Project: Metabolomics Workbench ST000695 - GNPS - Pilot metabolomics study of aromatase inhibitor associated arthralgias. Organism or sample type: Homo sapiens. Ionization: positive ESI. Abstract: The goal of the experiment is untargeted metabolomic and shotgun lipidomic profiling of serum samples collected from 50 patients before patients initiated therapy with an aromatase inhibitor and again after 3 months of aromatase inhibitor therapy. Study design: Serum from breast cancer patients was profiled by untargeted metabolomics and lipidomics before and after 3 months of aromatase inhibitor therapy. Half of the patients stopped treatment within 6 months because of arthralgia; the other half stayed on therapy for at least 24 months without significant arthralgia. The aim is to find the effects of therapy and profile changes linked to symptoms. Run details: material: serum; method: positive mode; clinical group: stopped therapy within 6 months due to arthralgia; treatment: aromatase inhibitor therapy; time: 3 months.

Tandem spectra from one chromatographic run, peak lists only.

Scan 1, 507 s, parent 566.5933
59.0630 23
59.0771 3
116.9711 1
195.0323 12
196.0408 3
264.2686 3
268.2711 1
283.2834 3
300.3189 1
310.3134 6
310.9888 2
371.0493 9
371.0589 6
372.0361 3
372.0569 23
372.3214 5
476.3175 6
508.5410 4
531.5101 20
548.5612 3
549.5173 16
549.5404 1
549.5665 7
549.6046 4
566.5906 100

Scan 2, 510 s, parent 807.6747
59.0632 6
184.0732 12
185.0765 1
624.5335 1
624.5570 2
624.5771 1
747.5743 1
747.6110 1
748.5054 2
748.5583 2
748.5963 2
749.6349 2
805.0740 2
805.5526 1
807.6776 100

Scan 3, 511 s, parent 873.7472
184.0732 16
815.6952 100
873.7473 13

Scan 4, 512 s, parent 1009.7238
184.0728 11
815.6950 100
992.7883 1
1009.7217 22

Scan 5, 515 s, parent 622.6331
224.2396 2
236.2371 21
250.2529 2
252.2678 2
254.2477 3
264.2683 22
282.2791 3
574.5908 3
586.5901 10
604.6007 100

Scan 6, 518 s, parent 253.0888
59.0635 41
88.9377 2
114.9529 2
116.9684 60
134.9785 5
152.9897 2
195.0363 100
253.0892 11

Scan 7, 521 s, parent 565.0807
116.9700 2
195.0354 23
268.9480 3
310.9969 5
329.0063 15
353.0462 3
371.0516 100
565.0859 7

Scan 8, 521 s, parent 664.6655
59.0633 9
59.0727 1
278.2796 4
279.2898 5
280.2881 2
296.2997 1
297.2896 1
297.3025 1
339.2939 1
369.3488 1
395.2613 1
411.2585 1
495.2783 1
496.2694 4
551.3240 1
551.3771 1
552.3369 1
584.4736 4
608.3878 2
608.4078 1
628.5947 1
628.6259 3
629.5203 1
629.5587 2
645.6400 1
645.6561 1
646.5664 1
646.6338 28
647.4971 1
647.5375 5
647.5571 4
647.6661 3
647.6913 1
647.9622 1
662.5009 1
664.6644 100

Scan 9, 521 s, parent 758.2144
147.0674 1
149.0464 1
184.0730 12
207.0297 1
221.0842 3
266.9977 1
281.0508 13
285.0111 1
295.1045 1
299.0592 4
326.9597 1
326.9753 1
341.0167 6
355.0697 4
359.0264 2
369.1361 1
415.0382 6
429.0877 7
474.9794 1
503.1092 11
672.6398 1
758.2176 100

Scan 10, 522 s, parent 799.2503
59.0630 8
184.0750 10
186.0813 1
217.0174 35
337.2692 1
393.0413 3
411.0459 72
411.6836 1
587.0484 5
587.0662 2
587.0751 1
605.0732 13
654.6236 2
655.6115 1
759.5653 2
760.5637 2
760.5925 2
776.5714 1
781.0818 3
782.5562 4
799.2447 100

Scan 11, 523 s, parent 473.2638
59.0637 18
116.9719 1
195.0356 13
200.0606 1
237.0821 7
237.0977 2
279.0954 11
471.7298 4
473.2631 100

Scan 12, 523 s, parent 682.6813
59.0637 13
264.2688 20
265.2779 6
266.2902 4
383.2496 5
497.2596 3
601.5980 9
609.4040 4
618.6125 7
619.6149 59
637.6125 3
637.6352 14
665.4234 2
665.4619 26
682.6801 100

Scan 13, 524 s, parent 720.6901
59.0645 7
95.0864 1
184.0749 3
579.5275 18
644.6278 4
685.6638 2
703.4647 2
703.5732 1
720.6943 100

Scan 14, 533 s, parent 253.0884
59.0635 43
88.9395 2
92.9332 1
114.9518 2
116.9688 62
134.9782 6
152.9874 2
195.0362 100
253.0893 11

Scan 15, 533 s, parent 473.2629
59.0630 13
116.9644 4
195.0359 11
237.0823 8
279.0945 6
404.3300 3
471.7581 4
473.2649 100

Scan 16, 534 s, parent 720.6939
59.0636 10
109.0983 1
184.0717 4
217.1918 2
337.2767 4
369.3514 33
579.5291 46
621.6244 5
720.6940 100

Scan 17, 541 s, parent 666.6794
59.0631 88
265.2702 20
266.2630 7
266.2699 17
298.3000 29
311.2934 23
369.3544 94
590.6277 10
607.5798 5
631.5649 31
647.6459 10
648.6229 31
648.6481 100
648.6843 10
649.6031 16

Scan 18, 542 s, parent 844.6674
116.9684 3
134.9774 1
184.0734 8
195.0356 53
264.2645 1
499.3806 1
621.4908 1
632.6223 2
650.6429 2
786.5930 12
844.6641 100

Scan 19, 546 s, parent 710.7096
59.0622 9
278.2779 1
279.2830 1
439.3336 1
467.4138 1
629.6352 1
634.6615 1
647.6464 14
652.6559 2
665.6605 2
665.6865 1
686.6262 1
694.3541 1
710.7056 100

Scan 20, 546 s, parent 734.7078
59.0628 8
124.9999 4
184.0740 32
185.0718 3
339.2923 2
356.9624 4
361.3101 2
435.3458 7
437.3602 24
439.3712 5
461.3578 17
463.3756 25
467.3970 3
489.3976 7
517.4294 14
519.4244 4
519.4515 7
547.4321 1
547.4682 24
573.4833 9
575.5037 76
599.6205 2
601.5297 3
617.6400 4
627.2612 6
634.6562 4
635.6529 8
635.6649 2
647.4341 2
658.6395 4
669.3568 2
674.5993 2
676.6556 3
717.5883 11
717.6127 2
734.7084 100

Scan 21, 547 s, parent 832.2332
184.0744 5
221.0745 1
281.0504 5
295.0997 2
299.0623 1
326.9429 1
341.0148 3
355.0662 22
415.0178 1
415.0305 1
429.0852 3
429.1097 1
489.0498 1
503.0978 4
503.1149 1
520.4340 1
577.1304 1
600.5010 2
648.5182 2
649.5165 2
773.5096 3
814.0108 1
814.6814 1
815.2172 1
832.2348 100

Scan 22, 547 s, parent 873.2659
59.0637 6
133.0885 1
184.0728 11
195.0365 1
599.4910 1
814.6149 4
814.7085 2
855.6992 4
855.7302 3
855.7673 3
873.2625 100

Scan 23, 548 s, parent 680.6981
59.0617 4
133.0941 2
161.1302 2
175.1498 2
203.1791 2
367.3285 6
367.3429 3
369.3501 30
383.1354 2
383.3308 2
439.1997 7
495.2610 20
551.3014 2
551.3315 23
607.3869 40
607.4211 2
645.5465 4
662.6454 2
663.4531 100
680.7012 22

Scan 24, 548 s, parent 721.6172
59.0644 18
184.0690 5
184.0779 1
337.2737 4
338.2628 1
580.5051 3
580.5330 20
580.5587 3
622.6520 4
658.6280 1
658.6715 3
676.6475 2
686.5978 3
719.1820 1
721.6171 100

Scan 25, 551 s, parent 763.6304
59.0627 15
100.1186 5
184.0732 51
185.0758 6
186.0764 6
264.2692 18
282.2847 4
310.3089 9
382.3309 5
465.3796 6
646.6521 100
664.6582 10
664.6794 7

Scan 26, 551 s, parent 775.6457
59.0631 11
111.0917 2
184.0721 17
195.0325 3
222.0812 2
390.2765 1
775.6503 100

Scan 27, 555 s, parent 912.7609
277.2215 1
285.2184 1
303.2222 1
551.4941 1
563.4574 1
575.4852 2
575.5025 1
576.4968 1
577.5242 2
589.4794 3
591.4940 3
593.4955 1
595.4781 1
597.4727 2
599.4991 8
601.5096 6
603.5117 1
613.4749 7
613.5101 2
615.4952 14
617.5148 3
621.4818 3
625.4996 1
625.5233 2
641.5283 1
783.5881 1
824.6353 2
852.5238 1
854.6810 1
854.7109 2
877.6680 1
877.7293 14
894.7844 1
895.7231 7
895.7603 4
912.7523 100

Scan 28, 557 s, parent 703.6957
184.0727 5
281.2869 1
360.3499 9
509.3007 3
615.4540 1
640.6240 19
686.5853 1
701.4536 1
703.6923 100

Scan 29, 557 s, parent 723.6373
59.0631 15
723.6431 100

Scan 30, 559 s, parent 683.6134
148.1209 1
161.1320 2
162.1367 3
195.0325 1
215.1743 2
243.2083 2
257.2243 1
259.2320 1
259.2418 2
279.2359 5
280.2346 2
288.2737 2
367.3160 1
367.3372 14
368.3373 26
369.3512 63
370.3553 100
646.5049 3
648.5250 2
648.5715 38
648.6235 2
680.5959 6
680.6230 12
681.3653 3
681.4234 2

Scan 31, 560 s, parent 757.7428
83.0858 1
100.1120 29
184.0724 5
337.2423 4
338.2441 4
355.2532 2
356.2470 1
356.2704 1
416.3213 1
417.3104 1
552.5054 1
696.5656 1
696.5923 2
697.5845 22
755.3071 1
757.7408 100

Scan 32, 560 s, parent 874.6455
184.0730 1
195.0358 1
217.0170 46
575.4690 2
577.4811 1
601.5123 2
680.6174 100
871.8769 2
874.6456 97

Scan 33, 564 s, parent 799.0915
161.1326 6
217.0180 7
263.2375 1
411.0465 14
499.3766 4
501.3934 20
525.3925 30
527.4069 6
575.5017 100
605.0751 5

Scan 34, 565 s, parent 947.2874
59.0634 7
195.0367 1
360.3564 1
928.8842 1
947.2820 100

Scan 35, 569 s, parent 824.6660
161.1324 2
184.0761 1
264.2713 1
479.4106 1
501.3923 1
502.4975 1
520.5056 1
525.3911 12
527.4084 12
537.4858 1
551.4062 1
551.4606 1
551.5028 4
575.4981 1
601.5149 42
623.4979 1
765.5192 1
765.5997 1
806.7271 2
806.7507 1
807.6329 1
824.6683 100

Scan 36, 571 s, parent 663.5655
123.1120 1
135.1160 2
147.1192 5
149.1347 4
161.1403 4
179.1453 2
277.2154 12
294.2132 5
295.2310 21
369.3504 100
495.2719 4
607.3787 12
663.5621 90

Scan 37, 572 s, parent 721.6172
59.0631 10
580.5003 3
580.5189 6
580.5402 8
686.4485 1
721.6201 100

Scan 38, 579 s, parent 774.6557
161.1326 4
184.0717 15
185.0755 2
195.0424 2
238.2459 1
239.2272 1
371.1082 1
501.3574 1
501.3910 38
551.5018 64
739.6921 1
757.5667 2
774.6462 100

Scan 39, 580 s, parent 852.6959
184.0729 4
337.2684 1
491.4269 1
493.4219 7
507.4424 4
519.4383 5
531.4333 3
533.4423 1
533.4664 1
545.4424 3
547.4673 4
548.5352 1
550.4086 1
551.4877 2
555.4304 2
557.4561 2
559.4711 2
561.4836 2
565.4835 2
573.4796 7
575.4962 3
578.5154 1
579.4927 1
579.5252 11
595.4689 4
597.4760 1
599.4941 2
603.5422 1
609.4838 2
628.5339 1
770.6014 2
793.6160 1
817.6775 2
835.6562 3
835.6962 1
852.6938 100

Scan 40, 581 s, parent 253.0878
59.0635 39
88.9377 2
114.9519 3
116.9684 68
134.9790 5
152.9904 3
195.0365 100
253.0901 8
